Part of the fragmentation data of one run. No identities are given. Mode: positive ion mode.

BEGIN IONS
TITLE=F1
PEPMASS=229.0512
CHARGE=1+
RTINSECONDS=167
120.0444 20
121.0477 42
122.0506 2
169.0639 2
179.0347 4
180.0274 5
181.0309 44
193.0310 5
209.0464 5
211.0413 100
229.0519 54
END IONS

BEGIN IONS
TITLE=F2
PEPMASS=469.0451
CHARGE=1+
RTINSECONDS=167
208.0427 7
274.9945 4
278.9647 6
279.9677 6
289.0089 97
293.0034 8
294.9413 3
300.0009 7
301.0084 5
307.0198 14
320.9987 14
333.9888 100
351.9991 8
377.9784 16
395.9894 22
END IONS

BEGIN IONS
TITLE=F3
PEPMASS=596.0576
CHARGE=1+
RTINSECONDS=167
168.0089 4
218.0212 2
371.0086 4
389.0184 100
400.9682 9
401.9714 19
407.0251 2
476.9961 11
490.0439 8
578.0428 95
578.1346 3
END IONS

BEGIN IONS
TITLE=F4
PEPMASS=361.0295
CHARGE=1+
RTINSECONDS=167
244.0038 47
259.9806 31
299.0276 100
328.3866 2
343.0166 4
361.0284 27
END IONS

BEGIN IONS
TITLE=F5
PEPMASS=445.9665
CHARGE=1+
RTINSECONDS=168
168.0089 100
231.9429 24
241.9506 3
299.9379 6
304.9412 3
445.9672 16
END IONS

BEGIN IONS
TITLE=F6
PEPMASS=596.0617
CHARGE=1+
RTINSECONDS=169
371.0065 7
389.0182 100
391.0290 3
400.9699 5
401.9698 16
476.9936 9
490.0434 3
578.0427 83
END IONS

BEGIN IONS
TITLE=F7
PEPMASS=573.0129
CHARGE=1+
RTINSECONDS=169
178.0317 14
205.9525 2
276.9310 5
288.9763 4
289.0088 100
293.0028 3
294.9416 11
296.2322 2
300.0004 7
301.0080 5
307.0183 13
309.9018 2
320.9980 14
333.9886 94
377.9788 3
395.9880 3
453.9549 4
477.1805 2
END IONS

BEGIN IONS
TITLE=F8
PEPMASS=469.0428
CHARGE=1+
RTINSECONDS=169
208.0424 3
274.9938 3
289.0088 100
293.0030 7
300.0011 7
301.0089 6
307.0187 15
320.9980 12
333.9886 97
352.0004 7
377.9786 15
395.9892 22
END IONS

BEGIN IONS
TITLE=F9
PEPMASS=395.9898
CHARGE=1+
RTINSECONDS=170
274.9938 2
289.0089 100
293.0030 5
300.0014 4
301.0088 5
307.0200 18
320.9989 13
333.9887 46
350.0276 9
368.0398 19
END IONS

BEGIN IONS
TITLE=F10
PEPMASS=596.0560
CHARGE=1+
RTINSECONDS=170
141.1301 3
203.9949 3
289.0078 3
335.9948 3
371.0089 11
388.7890 3
389.0184 98
476.9946 14
490.0416 5
562.8654 3
578.0423 100
END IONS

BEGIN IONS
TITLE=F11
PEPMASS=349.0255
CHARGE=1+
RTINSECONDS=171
248.0198 6
263.0425 6
277.0580 4
279.0381 4
280.0038 8
282.0195 4
288.0382 6
289.0453 22
303.0414 8
306.0080 2
316.0456 4
317.0410 100
321.0289 18
349.0255 43
END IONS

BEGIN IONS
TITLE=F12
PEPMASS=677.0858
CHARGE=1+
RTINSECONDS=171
142.9868 2
203.0831 2
219.9887 66
222.0228 9
242.2429 2
277.0462 11
321.0359 100
339.0460 4
400.9691 3
443.9562 3
525.9370 3
END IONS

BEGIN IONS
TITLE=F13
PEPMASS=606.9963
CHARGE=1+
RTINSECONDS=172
168.0089 22
200.0140 23
229.0168 49
328.9471 2
367.9887 4
400.9686 100
461.9759 2
606.9952 5
END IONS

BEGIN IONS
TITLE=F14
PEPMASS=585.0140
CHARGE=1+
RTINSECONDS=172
206.0265 4
207.0350 4
274.9930 5
276.9315 2
277.9374 9
289.0087 67
293.0026 8
294.9415 6
295.9493 5
298.9931 4
300.0015 4
301.0085 11
307.0178 11
320.9994 9
333.9887 57
378.9868 100
395.9899 2
END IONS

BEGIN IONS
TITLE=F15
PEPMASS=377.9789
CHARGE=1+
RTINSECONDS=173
146.0598 4
173.9662 3
187.9828 2
209.9845 2
274.9935 3
276.9317 2
289.0088 100
293.0032 4
300.0010 4
301.0089 4
307.0191 15
320.9987 14
330.0360 2
333.9888 18
END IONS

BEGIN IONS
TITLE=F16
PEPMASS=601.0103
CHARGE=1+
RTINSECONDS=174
146.0607 2
274.9945 2
276.9311 10
278.9679 2
289.0089 100
293.0045 5
294.9408 18
300.0013 7
301.0092 7
307.0200 15
320.9980 16
330.0364 2
333.9888 68
377.9800 3
395.9901 3
481.9507 8
END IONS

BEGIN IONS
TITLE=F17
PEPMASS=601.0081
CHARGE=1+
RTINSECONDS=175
146.0594 3
274.9925 3
276.9307 13
289.0088 100
293.0034 7
294.9414 24
299.9998 4
301.0078 8
307.0194 21
320.9980 11
333.9889 86
334.9568 2
351.9998 4
377.9822 2
395.9926 3
474.7020 2
481.9513 12
END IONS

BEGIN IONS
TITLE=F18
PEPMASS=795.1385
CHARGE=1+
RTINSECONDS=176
168.0090 59
283.1300 34
337.0468 3
348.3608 2
355.0633 3
371.0371 12
400.9688 100
430.0349 3
433.9475 5
492.0359 16
503.9518 14
516.0861 11
534.9978 8
549.0710 3
559.0568 7
616.0876 2
636.0500 4
660.1007 21
694.0905 25
END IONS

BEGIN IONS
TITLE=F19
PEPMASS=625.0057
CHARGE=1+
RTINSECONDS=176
143.0668 2
168.0089 72
200.0139 18
203.9474 4
213.9553 3
229.0165 30
271.9439 3
304.9407 9
318.3915 2
373.9761 3
400.9686 100
417.9713 75
606.9951 12
END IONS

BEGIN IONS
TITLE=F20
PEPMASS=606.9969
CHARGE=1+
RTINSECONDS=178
168.0091 20
200.0139 19
229.0167 42
367.9886 3
400.9687 100
606.9971 3
END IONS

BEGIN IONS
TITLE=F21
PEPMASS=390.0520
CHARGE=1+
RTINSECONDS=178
263.0423 2
280.0039 4
289.0589 9
303.0397 7
321.0284 14
331.0140 2
349.0256 58
367.0361 100
END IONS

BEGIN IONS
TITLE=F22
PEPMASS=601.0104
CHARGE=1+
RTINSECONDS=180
83.8770 3
130.1595 4
276.9328 12
278.9604 3
289.0089 95
293.0032 12
294.9411 21
300.0002 5
301.0098 6
307.0194 18
315.8493 3
320.9987 14
333.9883 100
395.9915 5
414.7363 3
481.9490 7
END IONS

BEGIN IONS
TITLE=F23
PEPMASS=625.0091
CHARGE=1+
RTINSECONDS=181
105.8895 3
168.0089 96
200.0137 13
213.9560 4
229.0167 38
304.9406 4
400.9685 100
405.7375 3
417.9711 82
606.9955 13
END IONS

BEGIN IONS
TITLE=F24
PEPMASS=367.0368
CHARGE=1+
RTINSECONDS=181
281.0521 3
289.0576 4
303.0363 11
321.0316 6
331.0119 4
349.0260 68
351.4125 3
367.0361 100
END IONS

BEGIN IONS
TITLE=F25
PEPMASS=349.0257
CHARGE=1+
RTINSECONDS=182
94.0650 3
98.0315 2
108.9421 2
178.2094 2
236.0331 3
261.0276 4
263.0424 11
266.0398 2
277.0237 3
277.0588 11
279.0375 8
280.0028 16
282.0203 4
289.0583 20
303.0417 17
305.0123 3
306.0059 11
316.0450 4
321.0277 38
323.0463 9
349.0256 100
END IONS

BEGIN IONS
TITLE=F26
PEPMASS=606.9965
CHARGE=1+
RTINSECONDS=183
168.0089 22
200.0143 19
229.0168 47
400.9688 100
606.9938 4
END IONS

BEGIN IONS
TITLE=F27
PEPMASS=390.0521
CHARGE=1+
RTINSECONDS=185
263.0421 3
280.0035 4
289.0576 6
303.0416 6
316.0460 3
321.0287 11
323.0474 3
349.0253 58
367.0360 100
END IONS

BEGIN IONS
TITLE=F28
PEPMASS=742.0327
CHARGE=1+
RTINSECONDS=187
128.0528 6
168.0090 20
367.9878 2
400.9687 100
418.9774 2
433.9487 38
537.0038 3
END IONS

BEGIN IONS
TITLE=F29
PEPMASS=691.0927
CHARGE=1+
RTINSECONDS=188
86.0965 3
100.0215 6
116.0704 2
120.0807 7
128.0529 15
201.1233 3
229.1192 2
282.0182 2
289.0571 3
298.1399 3
303.0176 2
303.0387 2
305.0150 2
321.0274 14
349.0251 57
367.0363 100
383.9945 4
397.0638 12
441.0514 24
486.0726 3
579.1293 2
613.1169 9
647.1025 3
691.0972 8
END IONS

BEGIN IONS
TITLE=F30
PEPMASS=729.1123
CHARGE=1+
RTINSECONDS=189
78.9591 8
148.9643 27
221.0334 9
233.0329 20
263.0765 3
267.0205 24
309.0636 3
341.0551 8
353.0550 6
369.0324 4
387.0418 100
END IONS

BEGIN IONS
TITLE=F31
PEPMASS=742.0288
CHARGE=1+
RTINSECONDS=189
111.0916 2
128.0526 3
168.0089 25
328.9481 2
400.9687 100
433.9485 37
END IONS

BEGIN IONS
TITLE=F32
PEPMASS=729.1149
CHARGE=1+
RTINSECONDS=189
78.9591 8
148.9642 24
221.0331 7
233.0333 20
263.0760 2
267.0201 22
341.0549 5
353.0539 6
369.0309 2
387.0420 100
END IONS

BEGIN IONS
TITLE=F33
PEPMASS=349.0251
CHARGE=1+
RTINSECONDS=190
94.0649 3
96.0582 2
100.1021 2
172.0417 10
238.0099 3
261.0260 8
263.0418 12
277.0218 3
277.0568 3
279.0359 7
280.0040 20
281.0523 3
282.0185 7
283.9976 3
289.0578 22
303.0406 15
305.0148 4
306.0048 4
316.0432 3
321.0273 34
323.0450 4
331.0120 3
349.0238 100
END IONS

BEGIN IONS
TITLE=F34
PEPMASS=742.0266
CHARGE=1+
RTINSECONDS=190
128.0528 3
168.0088 20
400.9686 100
433.9481 35
650.2756 2
END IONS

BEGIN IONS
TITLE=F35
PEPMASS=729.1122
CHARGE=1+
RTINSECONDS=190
78.9591 9
116.1547 2
148.9647 27
210.8461 2
221.0334 9
233.0326 24
267.0209 31
309.0637 2
341.0535 9
353.0536 9
356.1216 4
387.0418 100
597.5882 2
END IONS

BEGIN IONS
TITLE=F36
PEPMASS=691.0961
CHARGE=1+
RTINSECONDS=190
84.0548 2
87.9676 2
100.0214 4
104.9704 2
128.0527 14
201.1217 3
280.0067 3
289.0568 4
321.0317 16
349.0263 57
367.0359 100
397.0621 15
441.0519 25
486.0739 5
613.1169 5
END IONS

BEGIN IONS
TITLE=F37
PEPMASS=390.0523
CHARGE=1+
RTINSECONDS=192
263.0432 3
280.0045 5
289.0584 5
303.0419 6
321.0276 12
323.0469 3
349.0261 59
367.0362 100
END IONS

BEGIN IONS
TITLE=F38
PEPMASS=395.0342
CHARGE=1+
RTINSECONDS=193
100.0216 6
194.0124 4
289.0304 3
289.0577 6
303.0075 10
303.0383 5
321.0242 14
323.0495 3
349.0284 50
367.0369 100
END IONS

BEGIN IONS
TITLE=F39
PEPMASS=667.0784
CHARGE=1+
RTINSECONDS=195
109.0761 2
126.0374 3
204.0475 8
243.9860 46
245.0742 35
267.0561 38
301.0435 4
345.0338 100
END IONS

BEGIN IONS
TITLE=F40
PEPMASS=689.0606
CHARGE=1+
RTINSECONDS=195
148.9642 14
241.0407 2
265.9679 17
267.0561 8
367.0157 100
END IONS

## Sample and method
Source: Pseudomonas
MS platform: Q Exactive
Preparation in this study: Crude Pseudomonas extract fractionated by SPE (20-100%) and numbered chromatographic fractions; LC-MS/MS on a Q Exactive.
Fraction: 7
Dataset: Fractions Pseudomonas
